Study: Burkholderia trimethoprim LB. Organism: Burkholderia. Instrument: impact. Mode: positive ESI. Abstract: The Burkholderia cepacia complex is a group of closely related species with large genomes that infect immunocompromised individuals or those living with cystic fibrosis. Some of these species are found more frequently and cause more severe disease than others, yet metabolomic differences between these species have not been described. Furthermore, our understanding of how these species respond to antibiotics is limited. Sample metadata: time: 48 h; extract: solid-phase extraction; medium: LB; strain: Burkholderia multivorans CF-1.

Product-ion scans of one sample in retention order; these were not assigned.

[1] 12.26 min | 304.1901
120.0439:147 141.0544:77 167.0334:999 167.1432:41 181.0865:46 185.0444:336 197.0809:48 209.0804:39 251.1631:94 261.1834:54 279.1947:103 289.1793:82 302.2077:90

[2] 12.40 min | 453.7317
120.0442:999 121.0482:60 153.1269:123 162.0556:103 174.0544:33 227.0955:50 284.1325:153 290.1749:99 302.1432:136 320.1545:107

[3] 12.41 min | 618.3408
120.0431:12 160.0365:16 162.0550:12 284.1315:21 312.1571:999 313.1600:189 314.1625:16 320.1544:18 329.1726:357 330.1750:87 331.1784:13 347.1829:30

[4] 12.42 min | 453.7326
92.0492:39 120.0443:999 121.0478:102 153.1266:147 162.0555:65 209.0832:64 227.0969:47 272.1629:48 284.1317:178 290.1746:103 302.1423:129 320.1532:190 346.1322:39

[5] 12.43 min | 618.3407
120.0449:19 160.0365:15 284.1320:26 312.1570:999 313.1608:160 320.1506:23 328.2261:23 329.1718:369 330.1765:69 347.1821:32

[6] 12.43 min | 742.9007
120.0442:999 121.0471:74 153.1270:220 272.1649:59 290.1755:621 291.1783:101 346.1330:69 364.1415:50 453.7307:87 454.2318:51 617.2900:213 618.2881:95

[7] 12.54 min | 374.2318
160.0759:60 161.0825:120 170.0609:63 173.0849:58 188.0704:169 189.0779:166 191.0937:55 201.0770:91 216.0665:59 374.2314:999

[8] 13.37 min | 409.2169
134.0595:57 138.0023:25 148.0753:120 149.0812:30 156.0110:45 260.2004:999 261.2038:180 377.1891:82

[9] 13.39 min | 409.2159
134.0596:66 135.0637:13 137.9998:43 148.0752:171 149.0810:38 156.0112:75 188.1063:15 232.2060:30 260.2002:999 261.2045:191 262.2074:18 377.1890:70 409.2177:25

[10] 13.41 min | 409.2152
134.0595:56 138.0018:48 148.0759:163 149.0789:37 156.0102:59 260.2007:999 261.2038:202 377.1883:79 409.2155:40

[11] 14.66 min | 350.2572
112.0278:209 131.0018:570 231.1435:119 239.2356:131 295.1941:512 313.2065:231 313.2749:260 350.2577:999

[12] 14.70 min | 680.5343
231.1426:85 350.2578:500 350.7596:208 351.2607:52 351.7617:11 352.2556:11 353.2658:999 354.2694:155 387.2419:17 515.3959:202 515.8970:138 516.3984:51 516.9016:12

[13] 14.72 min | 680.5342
231.1423:84 350.2574:463 350.7592:184 351.2606:48 353.2656:999 354.2691:144 359.2643:11 387.2396:21 515.3953:196 515.8965:129 516.3980:42 516.8996:12

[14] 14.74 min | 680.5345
231.1429:89 240.1478:11 350.2573:382 350.7590:170 351.1541:15 351.2614:44 353.2656:999 354.2689:152 359.2627:10 387.2411:13 515.3953:207 515.8970:140 516.3971:42 516.8990:12

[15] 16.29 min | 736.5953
245.1579:39 378.2894:295 378.7908:134 379.2926:40 381.2973:999 382.3008:180 383.3038:15 557.4426:142 557.9442:103 558.4462:40 558.9473:13

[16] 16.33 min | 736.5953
245.1584:41 378.2893:297 378.7910:131 379.2921:36 381.2970:999 382.3008:172 383.3033:12 557.4410:158 557.9433:114 558.4456:45 558.9417:12

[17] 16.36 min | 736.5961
245.1593:36 378.2893:215 378.7919:91 379.2934:31 381.2973:999 382.3015:161 557.4406:125 557.9429:104 558.4449:35

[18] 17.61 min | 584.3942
149.0228:39 206.1909:46 232.2051:92 244.2056:74 262.2160:999 263.2198:188 289.1799:119 290.2108:39 584.3937:223

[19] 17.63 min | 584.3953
146.0958:38 149.0225:33 167.1425:35 179.0684:22 191.0703:21 206.1897:57 218.1903:24 221.1530:16 231.1982:17 232.2055:105 233.2080:20 244.2047:92 245.2090:22 262.2155:999 263.2190:160 264.2252:17 272.1997:35 289.1784:75 290.2116:51 305.1721:20 323.1834:24 584.3925:176

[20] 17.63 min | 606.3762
244.2050:659 245.2094:158 262.2152:87 345.1656:240 346.1702:41 356.2186:98 606.3730:999

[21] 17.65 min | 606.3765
244.2058:651 245.2094:129 262.2165:107 311.1617:49 322.1777:25 345.1665:220 346.1695:49 356.2195:99 606.3744:999

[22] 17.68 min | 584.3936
146.0970:41 149.0230:37 167.1425:27 179.0692:23 183.0299:21 206.1909:47 218.1880:22 232.2065:86 244.2057:79 245.2128:39 262.2162:999 263.2193:176 272.1994:29 289.1793:80 290.2136:45 323.1850:27 584.3932:207

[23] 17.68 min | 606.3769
244.2053:652 245.2104:102 262.2155:150 311.1606:55 345.1681:201 346.1700:71 356.2191:106 606.3753:999

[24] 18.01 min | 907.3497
119.0846:20 907.3474:999

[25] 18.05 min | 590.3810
244.2059:681 245.2092:91 262.2162:330 263.2202:43 311.1619:60 329.1723:681 330.1742:134 340.2251:134 590.3810:999

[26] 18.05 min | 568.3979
146.0971:41 167.0335:60 206.1898:58 232.2048:81 244.2073:90 262.2160:999 263.2194:151 289.1801:114 290.2098:51 307.1899:47 568.3986:178

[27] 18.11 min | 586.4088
149.0231:41 208.2059:70 244.2055:91 246.2200:58 262.2151:87 264.2320:999 265.2348:160 289.1787:178

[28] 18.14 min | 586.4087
94.0651:22 149.0230:25 179.0712:34 191.0696:41 208.2047:67 244.2051:70 246.2205:56 264.2319:999 265.2352:174 289.1801:147 379.2107:35

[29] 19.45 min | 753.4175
101.0710:999 164.0088:49 753.4178:306

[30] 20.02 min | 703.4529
563.5014:29 703.4566:999

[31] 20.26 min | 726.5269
111.0450:53 119.0855:999 120.0881:81 681.4760:89 726.5248:312

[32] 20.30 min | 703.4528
119.0862:43 703.4536:999

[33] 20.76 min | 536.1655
73.0468:266 147.0654:472 148.0657:55 149.0448:348 207.0329:85 221.0843:145 225.0429:65 281.0509:999 282.0515:240 283.0485:110 299.0616:494 300.0622:141 326.9660:150 341.0178:65 344.9760:71 415.0373:85 503.1066:263 504.1086:113 505.1057:66 519.1372:161 520.1398:78 536.1655:136

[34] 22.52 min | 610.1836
73.0464:525 147.0656:414 149.0445:261 221.0839:661 222.0859:91 239.0948:245 240.0965:61 266.9991:386 267.9991:105 281.0501:394 282.0517:103 285.0100:322 299.0627:224 355.0698:999 356.0710:298 357.0669:157 371.0995:60 400.9834:151 415.0327:64 418.9955:64 577.1248:73 610.1828:829

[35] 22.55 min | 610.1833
73.0467:956 74.0473:83 147.0652:411 149.0448:378 167.0556:88 221.0838:693 222.0853:148 239.0943:265 266.9987:613 267.9990:112 268.9955:79 281.0504:534 282.0499:112 285.0098:352 286.0103:116 299.0610:344 355.0691:999 356.0698:327 357.0697:175 400.9850:181 418.9954:82 610.1826:667

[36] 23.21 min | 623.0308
331.9529:335 393.9691:385 475.9951:363 477.9901:388 540.0045:840 558.0148:284 623.0324:999

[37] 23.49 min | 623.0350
289.9421:265 331.9547:304 393.9706:482 413.9782:323 455.9878:294 475.9948:304 477.9899:287 540.0041:883 558.0159:277 623.0314:999

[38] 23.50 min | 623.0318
393.9706:346 455.9879:389 475.9929:406 477.9901:414 540.0051:831 558.0143:451 623.0312:999

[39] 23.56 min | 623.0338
331.9524:211 393.9695:431 413.9773:282 455.9875:270 475.9935:252 477.9897:369 540.0057:705 558.0162:303 623.0298:999

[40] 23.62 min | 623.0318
331.9527:207 393.9694:318 413.9752:275 455.9895:258 540.0031:804 623.0308:999

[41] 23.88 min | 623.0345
393.9704:452 455.9883:340 475.9950:314 477.9912:469 540.0047:784 558.0182:301 623.0320:999

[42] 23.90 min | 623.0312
331.9550:250 393.9718:364 415.9734:232 455.9836:270 475.9941:333 477.9883:489 540.0049:749 558.0167:279 623.0299:999

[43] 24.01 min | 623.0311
331.9536:231 393.9695:327 455.9889:320 475.9922:359 477.9887:310 540.0065:715 558.0179:275 623.0312:999

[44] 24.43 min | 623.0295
393.9707:346 477.9905:418 540.0058:867 558.0170:419 623.0338:999

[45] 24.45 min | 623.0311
393.9710:416 455.9922:302 477.9898:317 540.0070:813 558.0191:355 623.0327:999

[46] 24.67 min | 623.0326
331.9524:241 393.9702:351 477.9905:442 540.0077:755 623.0300:999

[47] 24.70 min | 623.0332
331.9548:313 393.9697:347 413.9778:357 455.9867:257 477.9910:446 540.0064:626 623.0331:999

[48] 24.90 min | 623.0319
331.9551:321 540.0048:663 623.0325:999

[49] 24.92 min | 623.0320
393.9730:445 413.9785:297 455.9882:284 475.9922:222 477.9919:543 540.0063:877 558.0154:272 623.0313:999

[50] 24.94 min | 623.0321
455.9843:260 477.9898:442 540.0067:888 623.0311:999

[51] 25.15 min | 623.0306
331.9539:298 393.9697:424 413.9767:232 477.9916:394 540.0058:712 623.0316:999

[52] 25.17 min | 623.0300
393.9693:475 415.9706:272 477.9932:578 540.0054:999 558.0163:412 623.0345:819

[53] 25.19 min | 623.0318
393.9711:479 413.9781:386 455.9879:377 475.9924:390 477.9901:394 540.0058:999 623.0299:804
